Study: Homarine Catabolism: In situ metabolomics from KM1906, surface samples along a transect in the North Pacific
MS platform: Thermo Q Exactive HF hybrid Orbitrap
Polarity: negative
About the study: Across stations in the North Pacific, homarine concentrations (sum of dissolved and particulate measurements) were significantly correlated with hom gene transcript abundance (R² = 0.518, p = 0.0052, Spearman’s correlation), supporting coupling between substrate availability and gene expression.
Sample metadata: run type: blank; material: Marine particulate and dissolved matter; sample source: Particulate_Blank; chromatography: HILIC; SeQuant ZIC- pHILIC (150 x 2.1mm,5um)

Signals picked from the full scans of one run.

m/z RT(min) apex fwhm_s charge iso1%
87.971 10.98 2.4e6 32 - -
193.978 10.98 1.6e6 37 - -
144.969 10.98 9.3e5 33 - -
125.945 10.98 7.9e5 7 - -
462.990 10.98 5.7e5 24 - -
354.986 10.98 5.2e5 24 - -
70.945 11.00 4.8e6 41 - -
89.968 11.00 1.6e6 22 - -
72.942 11.01 3.8e6 43 - -
146.866 11.01 3.8e6 29 - -
148.863 11.01 1.3e6 25 - -
74.939 11.01 9.1e5 9 - -
144.869 11.02 3.8e6 25 - -
128.998 11.05 6.1e5 4 - -
94.924 11.08 8.4e5 8 - -
130.888 11.10 6.9e7 16 1 12
128.891 11.10 6.2e7 16 1 13
134.882 11.10 5.2e6 15 1 5
92.927 11.10 1.2e6 7 - -
110.925 11.11 6.1e6 5 1 12
126.903 11.11 1.6e6 5 - -
114.919 11.11 1.2e6 5 - -
96.969 11.13 7.7e6 7 1 1
224.812 11.13 2.1e6 3 - -
226.809 11.13 1.5e6 3 - -
61.987 11.13 1.4e6 7 - -
222.815 11.13 1.1e6 3 - -
155.910 11.13 1.1e6 5 - -
206.845 11.13 9.6e5 3 - -
188.879 11.13 8.9e5 4 - -
157.907 11.13 7.8e5 5 - -
168.916 11.13 7.5e5 4 - -
170.913 11.13 6.9e5 4 1 15
186.882 11.13 6.9e5 4 - -
208.843 11.13 6.1e5 3 - -
204.848 11.13 4.9e5 3 - -
92.959 11.14 2.6e6 6 - -
94.956 11.14 1.1e6 5 - -
150.950 11.14 7.6e5 7 - -
108.936 11.14 7.4e5 5 - -
170.832 11.16 3.2e6 6 1 4
168.835 11.16 1.9e6 6 - -
174.828 11.16 7.4e5 6 - -
133.984 11.19 6.8e5 5 - -
74.993 11.20 8.3e6 165 - -
90.970 11.20 4.0e6 165 - -
76.969 11.20 8.0e5 6 - -
132.983 11.22 3.0e6 18 - -
76.990 11.22 1.3e6 7 - -
148.961 11.22 1.1e6 18 1 17
190.974 11.22 7.2e5 16 - -
267.072 11.25 1.2e6 8 1 11
134.981 11.25 7.3e5 24 1 17
76.990 11.28 1.3e6 13 - -
75.993 11.33 1.1e6 18 - -
98.966 11.37 9.1e5 32 - -
109.040 11.40 8.9e5 10 - -
121.028 11.40 5.3e5 28 - -
165.018 11.43 1.1e6 22 1 11
174.889 11.43 5.6e5 6 - -
106.040 11.45 3.8e6 10 1 6
107.035 11.45 1.2e6 11 - -
132.056 11.45 8.4e5 11 1 10
145.051 11.45 6.0e5 10 - -
61.987 11.47 2.1e6 20 - -
95.979 11.48 7.7e5 16 - -
83.024 11.50 8.0e5 9 - -
208.934 11.53 1.2e6 34 - -
248.973 11.54 1.1e7 171 - -
96.976 11.56 6.0e5 17 - -
95.979 11.62 8.7e5 7 - -
353.149 11.66 3.2e6 13 - -
341.109 11.66 1.2e6 12 1 14
389.126 11.66 5.1e5 11 - -
95.979 11.71 8.0e5 13 - -
210.931 11.72 4.9e5 37 - -
96.976 11.72 4.9e5 5 - -
61.987 11.74 2.0e6 8 - -
106.040 11.77 2.7e6 7 - -
107.035 11.77 9.7e5 5 - -
83.024 11.77 6.8e5 7 - -
76.990 11.79 9.6e5 8 - -
351.041 11.79 8.9e5 26 - -
134.960 11.83 6.6e5 48 - -
75.993 11.86 8.1e5 25 - -
94.979 11.88 1.5e7 163 - -
76.969 11.88 2.1e6 162 - -
61.987 11.88 1.8e6 4 - -
172.957 11.89 1.8e6 133 - -
76.990 11.92 9.1e5 10 - -
61.987 11.97 2.0e6 5 - -
95.979 11.97 8.0e5 8 - -
146.045 11.97 7.9e5 14 - -
75.993 11.98 8.2e5 8 - -
154.946 11.98 7.5e5 99 - -
61.987 12.01 1.8e6 14 - -
80.964 12.06 5.9e5 105 - -
106.040 12.12 3.3e6 7 1 6
107.035 12.12 9.9e5 8 - -
83.024 12.12 9.7e5 5 - -
109.040 12.12 9.5e5 7 - -
132.056 12.12 7.3e5 7 1 11
91.029 12.12 5.0e5 9 - -
134.960 12.13 6.6e5 9 - -
135.944 12.15 4.6e5 91 - -
75.993 12.16 8.8e5 14 - -
96.969 12.18 1.1e6 35 - -
95.979 12.22 8.1e5 33 - -
61.987 12.24 1.8e6 4 - -
96.976 12.25 5.3e5 9 - -
109.040 12.30 1.0e6 12 - -
83.024 12.30 8.3e5 6 - -
145.051 12.30 5.6e5 9 - -
106.040 12.31 3.5e6 7 - -
61.987 12.31 1.8e6 12 - -
132.056 12.31 7.3e5 12 1 7
107.035 12.33 8.9e5 9 1 4
75.993 12.36 9.0e5 11 - -
134.960 12.42 6.8e5 76 - -
353.149 12.51 2.7e6 12 - -
121.043 12.53 3.6e6 14 1 4
117.018 12.53 5.4e5 14 - -
96.976 12.57 5.0e5 13 - -
75.993 12.59 8.7e5 7 - -
106.040 12.63 2.4e6 13 - -
107.035 12.63 7.9e5 12 - -
96.969 12.66 2.9e6 4 - -
61.987 12.66 1.7e6 13 - -
75.993 12.69 9.1e5 10 - -
95.979 12.69 6.9e5 5 - -
96.976 12.72 4.7e5 10 - -
76.990 12.74 1.0e6 47 - -
61.987 12.86 1.5e6 8 - -
106.040 12.87 2.7e6 13 - -
95.979 12.87 7.1e5 13 - -
83.024 12.87 7.0e5 6 - -
109.040 12.87 6.7e5 6 - -
76.990 12.90 1.1e6 11 - -
96.976 12.92 5.0e5 11 - -
61.987 12.99 1.4e6 5 - -
95.979 13.01 7.0e5 35 - -
165.018 13.01 7.0e5 15 1 13
96.976 13.07 4.6e5 7 - -
96.969 13.16 7.6e5 30 - -
76.990 13.17 1.0e6 13 - -
157.015 13.23 7.0e5 170 - -
106.040 13.25 2.3e6 4 - -
107.035 13.25 7.3e5 4 - -
109.040 13.25 5.3e5 5 - -
132.056 13.25 4.8e5 4 - -
75.993 13.27 9.3e5 35 - -
215.074 13.27 5.6e5 168 - -
80.964 13.27 5.1e5 62 - -
61.987 13.30 1.4e6 10 - -
76.990 13.31 1.1e6 7 - -
96.976 13.40 5.2e5 25 - -
133.984 13.42 5.5e5 35 - -
61.987 13.45 1.4e6 5 - -
75.993 13.51 9.3e5 10 1 7
107.035 13.54 6.8e5 6 - -
106.040 13.55 1.9e6 10 - -
76.990 13.63 1.0e6 29 - -
95.979 13.64 6.6e5 5 - -
134.959 13.66 7.3e5 22 - -
61.987 13.70 1.4e6 12 - -
95.979 13.79 6.6e5 19 - -
61.987 13.84 1.2e6 10 - -
200.986 13.84 7.5e5 10 - -
106.040 13.85 2.9e6 12 - -
171.990 13.85 2.0e6 4 - -
252.915 13.85 6.9e5 4 - -
109.040 13.85 5.4e5 14 - -
83.024 13.85 4.7e5 14 - -
107.035 13.87 1.1e6 5 - -
136.939 13.88 9.1e6 18 1 13
62.996 13.88 6.0e6 651 - -
118.941 13.88 1.6e6 6 - -
283.264 13.88 5.5e5 159 - -
434.800 13.91 5.2e5 5 - -
184.007 13.93 5.7e5 307 - -
61.017 13.94 5.7e5 7 - -
140.976 13.96 9.5e5 12 - -
97.009 13.99 3.8e6 9 - -
96.910 13.99 9.3e5 7 - -
95.983 13.99 7.2e5 9 - -
100.959 14.00 8.1e5 29 - -
532.768 14.02 2.1e6 27 - -
95.951 14.02 1.0e6 6 - -
96.712 14.03 2.2e6 4 - -
227.042 14.05 1.3e6 27 - -
317.861 14.05 1.3e6 25 - -
428.809 14.05 1.2e6 20 - -
226.054 14.05 6.4e5 175 - -
314.864 14.06 4.9e7 28 - -
198.918 14.06 1.2e6 13 - -
294.890 14.06 8.8e5 9 - -
96.941 14.08 4.2e6 13 - -
533.768 14.08 1.1e6 6 - -
81.952 14.08 1.0e6 24 - -
316.861 14.09 1.1e7 29 - -
196.930 14.09 6.7e6 27 - -
96.959 14.11 2.3e9 25 1 0
194.927 14.11 4.0e8 26 - -
97.958 14.11 1.8e7 12 - -
79.956 14.11 1.3e7 21 - -
407.888 14.11 1.2e6 11 - -
527.825 14.11 1.0e6 18 - -
196.923 14.12 3.7e7 26 - -
330.842 14.12 1.1e7 27 - -
315.865 14.12 7.2e6 29 - -
176.916 14.12 4.3e6 25 - -
412.832 14.12 3.4e6 24 1 24
97.206 14.12 2.5e6 8 - -
96.712 14.12 2.3e6 6 - -
107.944 14.12 2.0e6 13 - -
510.799 14.12 1.5e6 16 - -
318.857 14.12 1.4e6 26 - -
390.862 14.12 1.3e6 13 - -
642.819 14.12 1.1e6 20 - -
198.927 14.12 7.5e5 16 - -
195.926 14.14 6.4e6 27 - -
292.895 14.14 4.9e6 16 - -
505.856 14.14 1.2e6 18 - -
227.046 14.14 1.0e6 5 - -
620.850 14.14 9.0e5 4 - -
218.905 14.14 6.9e5 19 - -
534.765 14.15 1.6e6 19 - -
332.838 14.16 1.6e6 24 - -
625.793 14.16 1.2e6 16 - -
316.870 14.16 6.9e5 5 - -
96.941 14.18 3.5e6 12 - -
80.964 14.18 7.2e5 37 - -
156.996 14.20 1.3e6 33 - -
548.746 14.20 9.8e5 21 - -
195.931 14.21 1.8e6 15 - -
178.912 14.21 7.9e5 5 - -
174.937 14.23 4.3e6 42 - -
158.007 14.24 5.8e5 469 - -
236.883 14.26 1.1e6 26 - -
226.054 14.26 7.6e5 472 - -
97.958 14.27 1.3e7 6 - -
216.909 14.27 4.7e6 38 - -
213.073 14.27 6.9e5 23 - -
213.078 14.30 1.3e7 651 - -
96.712 14.30 1.3e6 5 - -
255.233 14.30 8.6e5 12 - -
316.870 14.30 5.4e5 11 - -
184.007 14.33 6.3e5 93 - -
97.009 14.35 4.7e6 5 - -
96.908 14.35 4.0e6 4 - -
434.814 14.36 6.3e5 13 - -
254.894 14.38 1.1e6 24 - -
157.122 14.38 5.1e5 7 - -
212.075 14.39 1.1e8 651 - -
97.958 14.41 7.9e6 10 - -
232.874 14.41 2.0e6 42 - -
96.870 14.42 4.6e5 9 - -
216.896 14.43 8.7e6 44 1 13
434.800 14.43 5.4e5 16 - -
96.712 14.45 7.8e5 4 - -
214.070 14.48 5.3e6 476 1 13
106.040 14.49 3.7e6 3 - -
136.939 14.51 1.0e7 26 - -
138.937 14.51 1.4e6 27 - -
157.015 14.51 1.0e6 472 - -
145.051 14.51 5.6e5 7 - -
61.995 14.52 8.3e6 457 - -
61.017 14.52 5.9e5 6 - -
336.834 14.52 5.5e5 17 - -
118.941 14.54 1.6e6 28 - -
152.917 14.56 2.7e6 33 - -
83.024 14.56 7.7e5 8 - -
256.877 14.56 4.8e5 14 - -
137.940 14.57 1.4e6 20 1 12
109.040 14.57 7.3e5 6 - -
196.885 14.65 5.1e5 13 - -
61.987 14.71 1.3e6 32 - -
252.915 14.71 1.3e6 11 - -
116.927 14.71 1.0e6 7 - -
98.963 14.74 8.2e5 29 - -
75.993 14.74 7.8e5 16 - -
106.040 14.78 2.4e6 9 - -
61.987 14.83 1.1e6 6 - -
106.040 14.86 2.2e6 6 - -
132.983 14.92 1.4e6 26 - -
61.987 14.92 1.1e6 8 - -
95.979 14.92 6.9e5 69 - -
76.990 14.94 1.1e6 37 - -
61.017 14.94 4.7e5 14 - -
272.883 15.01 6.2e5 73 - -
194.905 15.04 3.2e6 74 - -
83.024 15.15 7.0e5 11 - -
116.927 15.18 2.8e6 74 - -
195.905 15.19 5.7e5 73 - -
106.040 15.21 2.2e6 19 - -
107.035 15.21 7.9e5 28 - -
109.040 15.21 7.3e5 19 - -
75.993 15.22 8.6e5 6 1 10
132.056 15.22 5.9e5 34 - -
61.987 15.30 1.1e6 7 - -
75.993 15.33 9.1e5 6 - -
76.990 15.36 1.0e6 38 - -
75.993 15.46 9.0e5 9 - -
106.040 15.52 2.4e6 19 - -
61.987 15.52 1.1e6 18 - -
75.993 15.62 8.5e5 14 - -
95.979 15.72 6.5e5 43 - -
83.024 15.75 7.6e5 4 - -
61.987 15.78 1.0e6 9 - -
75.993 15.83 8.8e5 6 - -
106.040 15.93 3.1e6 4 - -
61.987 15.93 1.1e6 9 - -
214.081 15.93 5.0e5 16 1 12
76.990 15.98 1.1e6 33 - -
61.987 16.01 1.2e6 4 - -
61.987 16.10 1.2e6 8 - -
75.993 16.13 9.2e5 18 - -
75.993 16.23 9.3e5 4 - -
61.987 16.28 1.1e6 10 - -
95.979 16.29 6.0e5 5 - -
214.081 16.31 4.9e5 24 - -
75.993 16.32 8.5e5 5 - -
109.040 16.34 1.3e6 5 - -
83.024 16.34 9.9e5 11 - -
91.029 16.34 5.7e5 21 - -
95.979 16.37 6.2e5 21 - -
98.955 16.40 9.2e5 37 - -
75.993 16.43 9.7e5 13 - -
107.035 16.46 1.1e6 4 - -
76.990 16.47 1.0e6 11 - -
61.987 16.54 9.8e5 5 - -
106.040 16.60 4.3e6 5 1 7
107.035 16.60 1.5e6 4 - -
109.040 16.60 1.3e6 5 - -
83.024 16.60 1.2e6 5 - -
145.051 16.60 6.5e5 4 - -
68.013 16.60 5.8e5 4 - -
117.928 16.61 5.9e5 12 - -
116.927 16.67 4.6e6 23 - -
194.905 16.67 4.0e6 24 - -
195.905 16.67 6.9e5 23 - -
76.990 16.69 1.1e6 25 - -
272.883 16.69 6.5e5 21 - -
148.051 16.72 5.4e5 6 - -
91.029 16.75 6.6e5 8 - -
61.987 16.78 1.0e6 8 - -
75.993 16.90 8.9e5 4 - -
83.024 16.90 8.6e5 6 - -
75.993 16.96 8.5e5 5 - -
95.979 16.98 6.0e5 13 - -
75.993 17.10 9.2e5 9 - -
61.987 17.13 1.0e6 11 - -
95.979 17.14 6.0e5 11 - -
116.927 17.20 1.1e6 5 - -
95.979 17.20 6.1e5 9 - -
156.012 17.29 1.1e7 651 - -
80.964 17.29 5.7e5 209 - -
76.969 17.31 1.7e6 402 - -
61.987 17.31 1.1e6 9 - -
83.024 17.32 1.0e6 8 - -
75.993 17.36 1.0e6 14 - -
133.984 17.36 5.9e5 102 - -
76.990 17.39 1.1e6 28 - -
109.040 17.43 1.2e6 17 1 6
83.024 17.43 1.0e6 4 - -
95.979 17.46 6.5e5 11 - -
61.987 17.52 1.0e6 14 - -
95.979 17.57 6.4e5 9 - -
116.927 17.60 8.2e5 6 - -
106.040 17.66 4.3e6 15 - -
107.035 17.66 1.4e6 14 1 6
132.056 17.66 8.5e5 15 1 11
95.979 17.71 6.2e5 6 - -
61.987 17.75 9.2e5 10 - -
75.993 17.80 8.2e5 5 - -
158.924 17.83 1.5e6 14 - -
78.958 17.83 5.0e5 14 - -
138.931 17.84 7.0e5 15 - -
238.892 17.86 4.9e6 14 - -
118.941 17.86 1.9e6 14 - -
95.979 17.87 6.3e5 14 - -
136.051 17.99 5.3e5 19 - -
61.987 18.01 1.0e6 11 - -
95.979 18.04 6.4e5 17 - -
109.040 18.05 1.6e6 24 - -
83.024 18.05 1.6e6 6 - -
91.029 18.05 8.9e5 43 - -
92.024 18.05 5.4e5 9 - -
82.029 18.05 4.9e5 14 - -
134.035 18.05 4.7e5 28 - -
76.990 18.08 1.2e6 24 - -
61.987 18.08 1.1e6 4 - -
75.993 18.08 9.3e5 5 - -
68.013 18.11 6.0e5 5 - -
65.013 18.11 4.6e5 5 - -
96.969 18.13 8.4e5 4 - -
145.051 18.13 6.7e5 28 - -
148.051 18.13 5.9e5 19 - -
61.987 18.14 9.7e5 4 - -
134.960 18.20 6.1e5 251 - -
